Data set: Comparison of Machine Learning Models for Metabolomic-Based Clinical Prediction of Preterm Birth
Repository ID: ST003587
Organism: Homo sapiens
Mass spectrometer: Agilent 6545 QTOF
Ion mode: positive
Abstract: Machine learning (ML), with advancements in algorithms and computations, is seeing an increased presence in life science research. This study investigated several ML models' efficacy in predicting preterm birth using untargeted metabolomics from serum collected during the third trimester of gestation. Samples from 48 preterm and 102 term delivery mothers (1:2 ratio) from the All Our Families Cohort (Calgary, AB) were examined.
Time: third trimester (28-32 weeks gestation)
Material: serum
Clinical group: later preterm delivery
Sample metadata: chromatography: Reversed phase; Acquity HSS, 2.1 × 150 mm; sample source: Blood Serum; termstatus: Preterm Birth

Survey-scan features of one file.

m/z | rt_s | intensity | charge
126.999 | 45 | 1.5e3 | -
68.982 | 45 | 8.4e2 | -
82.014 | 45 | 5.9e2 | -
73.532 | 45 | 2.9e3 | -
157.083 | 45 | 1.2e3 | -
149.953 | 45 | 1.2e3 | -
168.025 | 45 | 1.1e3 | -
151.949 | 45 | 6.4e2 | -
74.032 | 45 | 5.7e2 | -
91.014 | 46 | 1.8e3 | -
66.018 | 46 | 7.7e2 | -
74.531 | 46 | 5.8e2 | -
309.164 | 46 | 2.7e3 | -
130.086 | 46 | 1.5e3 | -
295.149 | 46 | 6.2e2 | -
310.185 | 47 | 4.9e2 | -
156.077 | 47 | 1.2e3 | -
272.943 | 47 | 1.1e3 | -
331.146 | 47 | 8.2e2 | -
243.941 | 47 | 8.1e2 | -
204.957 | 47 | 7.7e2 | -
340.930 | 47 | 5.5e2 | -
288.921 | 48 | 5.5e2 | -
608.873 | 48 | 5.1e2 | -
408.917 | 48 | 4.8e2 | -
189.160 | 48 | 1.5e3 | -
353.128 | 48 | 7.1e2 | -
191.076 | 49 | 3.1e3 | -
327.050 | 49 | 9.7e2 | -
287.069 | 49 | 7.2e2 | -
169.095 | 49 | 7.0e2 | -
170.092 | 49 | 5.1e2 | -
489.102 | 49 | 4.8e2 | -
974.810 | 50 | 3.0e3 | -
804.842 | 50 | 1.2e3 | -
744.845 | 50 | 6.4e2 | -
676.858 | 50 | 5.6e2 | -
736.854 | 50 | 1.5e3 | -
668.867 | 50 | 1.4e3 | -
378.898 | 50 | 1.2e3 | -
446.886 | 50 | 1.1e3 | -
600.879 | 50 | 1.0e3 | -
872.829 | 50 | 8.6e2 | -
310.911 | 50 | 7.2e2 | -
940.815 | 50 | 7.0e2 | -
514.873 | 50 | 5.3e2 | -
106.950 | 50 | 5.2e2 | -
650.847 | 50 | 4.7e2 | -
364.052 | 50 | 8.9e2 | -
298.063 | 50 | 8.0e2 | -
582.860 | 50 | 5.2e2 | -
552.039 | 51 | 1.8e3 | -
454.202 | 51 | 1.2e3 | -
553.167 | 51 | 9.8e2 | -
620.026 | 51 | 7.6e2 | -
302.073 | 51 | 5.9e2 | -
198.974 | 51 | 5.4e2 | -
488.870 | 51 | 2.7e3 | -
692.832 | 51 | 2.5e3 | -
556.857 | 51 | 2.4e3 | -
624.845 | 51 | 2.4e3 | -
760.819 | 51 | 1.5e3 | -
558.855 | 51 | 7.6e2 | -
490.868 | 51 | 7.5e2 | -
352.896 | 51 | 3.3e3 | -
284.909 | 51 | 1.2e3 | -
422.881 | 51 | 1.1e3 | -
354.893 | 51 | 9.3e2 | -
614.816 | 51 | 8.8e2 | -
673.166 | 51 | 8.0e2 | -
682.803 | 51 | 7.7e2 | -
510.623 | 51 | 7.2e2 | -
442.635 | 51 | 6.0e2 | -
548.825 | 51 | 5.9e2 | -
476.630 | 51 | 5.7e2 | -
286.906 | 51 | 5.1e2 | -
410.854 | 52 | 1.6e3 | -
478.841 | 52 | 1.1e3 | -
546.829 | 52 | 1.1e3 | -
232.896 | 52 | 1.0e3 | -
344.864 | 52 | 6.7e2 | -
480.838 | 52 | 6.3e2 | -
538.797 | 52 | 5.7e2 | -
342.867 | 52 | 1.1e3 | -
412.851 | 52 | 9.0e2 | -
468.812 | 52 | 5.5e2 | -
536.800 | 52 | 5.5e2 | -
274.880 | 52 | 8.3e2 | -
470.809 | 52 | 5.3e2 | -
402.822 | 53 | 7.8e2 | -
400.826 | 53 | 7.7e2 | -
191.040 | 53 | 7.5e2 | -
474.023 | 53 | 7.1e2 | -
276.877 | 53 | 5.2e2 | -
206.894 | 53 | 2.2e3 | -
208.891 | 53 | 1.5e3 | -
406.036 | 53 | 1.2e3 | -
297.068 | 53 | 7.4e2 | -
317.157 | 53 | 6.7e2 | -
392.793 | 53 | 6.5e2 | -
225.034 | 53 | 5.3e2 | -
266.849 | 53 | 7.9e2 | -
96.922 | 54 | 6.9e2 | -
60.080 | 54 | 5.1e2 | -
383.114 | 55 | 2.0e3 | -
258.817 | 55 | 1.5e3 | -
219.026 | 55 | 1.1e3 | -
151.144 | 55 | 4.7e2 | -
254.823 | 55 | 2.5e3 | -
90.091 | 55 | 2.2e3 | -
193.154 | 55 | 1.6e3 | -
314.777 | 55 | 1.4e3 | -
372.736 | 55 | 1.4e3 | -
432.692 | 55 | 9.8e2 | -
430.694 | 55 | 9.3e2 | -
374.733 | 55 | 9.1e2 | -
370.739 | 55 | 6.8e2 | -
494.840 | 55 | 6.5e2 | -
488.653 | 55 | 6.5e2 | -
106.086 | 55 | 6.2e2 | -
490.649 | 55 | 5.8e2 | -
256.820 | 55 | 3.4e3 | -
198.862 | 55 | 1.7e3 | -
154.058 | 55 | 8.9e2 | -
378.924 | 55 | 6.8e2 | -
376.927 | 55 | 6.4e2 | -
312.781 | 55 | 6.3e2 | -
138.907 | 55 | 5.7e2 | -
152.022 | 55 | 5.5e2 | -
189.134 | 55 | 5.1e2 | -
434.688 | 55 | 5.0e2 | -
80.947 | 56 | 3.3e3 | -
196.864 | 56 | 1.7e3 | -
82.945 | 56 | 9.7e2 | -
316.775 | 56 | 8.1e2 | -
320.965 | 56 | 6.0e2 | -
261.011 | 56 | 1.1e3 | -
200.858 | 56 | 5.4e2 | -
249.106 | 56 | 4.8e2 | -
453.965 | 56 | 8.6e2 | -
160.036 | 57 | 1.7e3 | -
396.007 | 57 | 1.4e3 | -
398.004 | 57 | 8.7e2 | -
455.963 | 57 | 7.0e2 | -
316.109 | 57 | 5.3e2 | -
318.968 | 57 | 1.1e3 | -
237.051 | 57 | 7.2e2 | -
150.112 | 57 | 5.7e2 | -
74.096 | 57 | 6.2e2 | -
132.053 | 58 | 5.2e2 | -
265.175 | 58 | 4.9e2 | -
214.141 | 58 | 2.3e3 | -
145.105 | 58 | 6.0e2 | -
155.118 | 58 | 5.9e2 | -
365.299 | 58 | 5.7e2 | -
537.192 | 58 | 1.2e3 | -
86.096 | 58 | 9.0e2 | -
153.102 | 58 | 7.9e2 | -
172.133 | 58 | 7.3e2 | -
99.092 | 58 | 6.3e2 | -
139.087 | 58 | 5.7e2 | -
209.186 | 58 | 5.4e2 | -
154.084 | 59 | 2.7e3 | -
158.118 | 59 | 2.7e3 | -
176.127 | 59 | 2.0e3 | 1
116.106 | 59 | 1.8e3 | -
251.196 | 59 | 1.4e3 | -
143.117 | 59 | 1.4e3 | -
156.100 | 59 | 1.3e3 | -
146.092 | 59 | 1.2e3 | -
204.123 | 59 | 1.2e3 | -
208.094 | 59 | 7.7e2 | -
267.227 | 59 | 4.9e2 | -
102.127 | 59 | 4.8e2 | -
208.069 | 59 | 2.7e3 | -
186.112 | 59 | 2.3e3 | -
158.153 | 59 | 1.7e3 | -
188.128 | 59 | 1.3e3 | -
302.125 | 59 | 1.3e3 | -
230.063 | 59 | 1.1e3 | -
276.215 | 59 | 8.4e2 | -
270.957 | 59 | 6.5e2 | -
346.120 | 59 | 6.4e2 | -
299.145 | 59 | 4.8e2 | -
166.085 | 59 | 3.2e3 | 1
241.154 | 59 | 1.4e3 | 1
274.088 | 59 | 9.5e2 | -
178.086 | 59 | 8.8e2 | -
198.112 | 59 | 5.6e2 | -
129.102 | 59 | 5.2e2 | -
211.107 | 59 | 5.1e2 | -
178.107 | 60 | 3.4e3 | 1
141.070 | 60 | 1.2e3 | -
215.139 | 60 | 1.1e3 | -
208.154 | 60 | 8.8e2 | -
102.091 | 60 | 8.4e2 | -
110.071 | 60 | 8.2e2 | -
186.148 | 60 | 6.2e2 | -
231.144 | 60 | 5.6e2 | -
309.128 | 60 | 5.6e2 | -
446.174 | 60 | 5.2e2 | -
291.104 | 60 | 1.9e3 | 1
120.065 | 60 | 1.0e3 | -
123.091 | 60 | 9.1e2 | -
164.091 | 60 | 7.5e2 | -
176.101 | 60 | 5.4e2 | -
291.067 | 60 | 5.1e2 | -
147.076 | 60 | 1.9e3 | -
169.058 | 60 | 8.1e2 | -
252.107 | 60 | 5.7e2 | -
127.072 | 60 | 5.3e2 | -
170.078 | 61 | 1.3e3 | -
90.054 | 61 | 4.9e2 | -
212.090 | 61 | 4.7e2 | -
169.035 | 61 | 3.5e3 | -
192.123 | 61 | 6.5e2 | -
213.123 | 61 | 2.6e3 | -
229.118 | 61 | 1.1e3 | -
142.047 | 61 | 1.0e3 | -
282.117 | 61 | 7.7e2 | -
261.093 | 61 | 7.6e2 | -
133.031 | 61 | 6.9e2 | -
209.089 | 62 | 8.0e2 | -
262.127 | 62 | 7.8e2 | -
187.108 | 62 | 7.7e2 | -
187.089 | 62 | 5.8e2 | -
152.069 | 62 | 1.1e3 | -
228.084 | 62 | 5.5e2 | -
210.073 | 62 | 5.5e2 | -
182.081 | 62 | 3.6e3 | 1
156.063 | 62 | 3.3e3 | -
150.058 | 62 | 2.8e3 | -
198.073 | 62 | 1.9e3 | -
240.083 | 62 | 1.5e3 | -
234.066 | 62 | 1.4e3 | 1
219.083 | 62 | 1.3e3 | -
133.079 | 62 | 9.2e2 | -
172.040 | 62 | 7.5e2 | -
205.049 | 62 | 7.1e2 | -
172.096 | 62 | 7.1e2 | -
159.027 | 62 | 7.1e2 | -
165.056 | 62 | 4.9e2 | -
244.079 | 62 | 4.9e2 | -
72.081 | 62 | 3.6e3 | -
217.119 | 62 | 1.1e3 | -
188.092 | 62 | 9.4e2 | -
136.075 | 62 | 7.3e2 | -
129.065 | 62 | 7.1e2 | -
226.068 | 62 | 5.6e2 | -
176.092 | 62 | 5.2e2 | -
146.081 | 62 | 5.0e2 | -
216.097 | 63 | 1.1e3 | -
202.107 | 63 | 9.2e2 | -
70.065 | 63 | 7.1e2 | -
174.113 | 63 | 5.8e2 | -
102.055 | 63 | 5.1e2 | -
227.102 | 63 | 5.0e2 | -
127.047 | 63 | 3.2e3 | -
220.117 | 63 | 2.3e3 | -
192.086 | 63 | 2.1e3 | -
232.118 | 63 | 1.2e3 | -
173.042 | 63 | 1.1e3 | -
128.070 | 63 | 9.0e2 | -
134.027 | 63 | 7.0e2 | -
223.082 | 63 | 6.0e2 | -
156.138 | 63 | 5.1e2 | -
231.083 | 63 | 1.7e3 | -
324.128 | 63 | 1.2e3 | -
204.087 | 63 | 7.9e2 | -
191.077 | 63 | 6.4e2 | -
234.097 | 63 | 5.0e2 | -
160.097 | 64 | 1.4e3 | -
159.063 | 64 | 5.7e2 | -
222.096 | 64 | 5.3e2 | -
206.102 | 64 | 5.2e2 | -
143.032 | 64 | 9.2e2 | -
308.132 | 64 | 5.0e2 | -
289.088 | 64 | 4.9e2 | -
190.107 | 64 | 1.4e3 | -
320.157 | 64 | 9.3e2 | -
184.058 | 64 | 8.6e2 | -
247.078 | 64 | 7.3e2 | -
140.031 | 65 | 1.5e3 | -
126.055 | 65 | 1.4e3 | -
104.070 | 65 | 7.3e2 | -
134.081 | 65 | 5.8e2 | -
152.031 | 66 | 1.3e3 | -
131.053 | 66 | 5.9e2 | -
246.133 | 66 | 5.3e2 | -
98.984 | 67 | 1.6e3 | -
100.075 | 67 | 7.2e2 | -
223.049 | 68 | 1.4e3 | -
158.046 | 68 | 1.1e3 | -
182.950 | 68 | 1.0e3 | -
224.936 | 68 | 5.4e2 | -
131.929 | 68 | 1.5e3 | -
238.013 | 69 | 2.0e3 | -
114.024 | 69 | 1.2e3 | -
202.060 | 69 | 8.9e2 | -
176.549 | 69 | 6.9e2 | -
133.926 | 69 | 5.8e2 | -
156.036 | 70 | 1.8e3 | -
81.009 | 70 | 1.1e3 | -
172.956 | 70 | 6.9e2 | -
185.041 | 70 | 4.7e2 | -
103.022 | 70 | 2.4e3 | -
188.000 | 70 | 1.3e3 | -
194.556 | 70 | 7.0e2 | -
157.083 | 70 | 8.9e2 | -
120.014 | 70 | 6.6e2 | -
139.979 | 70 | 5.4e2 | -
94.017 | 70 | 5.2e2 | -
112.530 | 71 | 3.3e3 | -
209.059 | 71 | 1.9e3 | -
94.504 | 71 | 1.5e3 | -
215.069 | 71 | 1.3e3 | -
286.044 | 71 | 1.1e3 | -
193.997 | 71 | 1.5e3 | -
112.990 | 71 | 1.2e3 | -
113.963 | 72 | 3.3e3 | -
104.039 | 72 | 1.2e3 | -
161.029 | 72 | 5.2e2 | -
192.979 | 72 | 2.6e3 | -
66.004 | 72 | 1.8e3 | -
85.498 | 72 | 7.1e2 | -
136.048 | 72 | 1.0e3 | -
137.019 | 72 | 8.6e2 | -
191.971 | 72 | 6.4e2 | -
128.951 | 72 | 4.7e2 | -
86.517 | 73 | 1.9e3 | -
158.962 | 73 | 1.1e3 | -
132.004 | 73 | 8.2e2 | -
147.030 | 73 | 6.2e2 | -
145.047 | 73 | 5.1e2 | -
156.063 | 73 | 2.7e3 | -
149.046 | 73 | 8.0e2 | -
249.094 | 73 | 7.5e2 | -
219.083 | 74 | 2.6e3 | -
196.041 | 74 | 9.0e2 | -
111.020 | 74 | 5.8e2 | -
230.064 | 74 | 1.6e3 | -
299.028 | 74 | 1.4e3 | -
146.091 | 74 | 1.1e3 | -
208.068 | 74 | 9.6e2 | -
140.031 | 74 | 8.7e2 | -
315.001 | 74 | 6.4e2 | -
391.075 | 74 | 5.7e2 | -
248.079 | 74 | 5.0e2 | -
174.149 | 74 | 3.4e3 | -
218.102 | 74 | 3.2e3 | -
186.112 | 74 | 3.1e3 | -
216.097 | 74 | 2.1e3 | -
152.031 | 74 | 1.5e3 | -
259.127 | 74 | 1.0e3 | -
102.127 | 74 | 1.0e3 | -
287.650 | 74 | 9.5e2 | -
267.057 | 74 | 9.5e2 | -
126.065 | 74 | 9.4e2 | -
203.138 | 74 | 8.1e2 | -
170.079 | 74 | 7.6e2 | -
386.199 | 74 | 7.2e2 | -
284.168 | 74 | 6.9e2 | -
222.131 | 74 | 6.7e2 | -
184.107 | 74 | 6.5e2 | -
126.025 | 74 | 6.2e2 | -
206.102 | 74 | 6.0e2 | -
203.103 | 74 | 5.3e2 | -
269.158 | 74 | 5.3e2 | -
98.096 | 74 | 5.3e2 | -
275.072 | 74 | 4.9e2 | -
157.097 | 74 | 4.9e2 | -
251.174 | 74 | 4.7e2 | -
144.102 | 75 | 2.1e3 | -
148.096 | 75 | 1.9e3 | -
152.069 | 75 | 1.8e3 | -
344.132 | 75 | 1.7e3 | 1
104.053 | 75 | 1.6e3 | -
114.054 | 75 | 1.6e3 | -
215.138 | 75 | 1.5e3 | -
234.097 | 75 | 1.5e3 | -
191.021 | 75 | 1.4e3 | -
198.112 | 75 | 1.4e3 | -
172.133 | 75 | 1.3e3 | -
132.065 | 75 | 1.2e3 | -
154.085 | 75 | 1.2e3 | -
299.195 | 75 | 1.1e3 | -
227.138 | 75 | 1.1e3 | -
102.055 | 75 | 1.0e3 | -
172.096 | 75 | 1.0e3 | -
224.127 | 75 | 1.0e3 | -
176.127 | 75 | 9.5e2 | -
231.046 | 75 | 9.5e2 | -
246.133 | 75 | 8.7e2 | -
146.081 | 75 | 8.4e2 | -
139.050 | 75 | 8.2e2 | -
226.107 | 75 | 7.9e2 | -
201.123 | 75 | 7.8e2 | -
190.053 | 75 | 7.8e2 | -
190.143 | 75 | 7.7e2 | -
293.169 | 75 | 7.5e2 | -
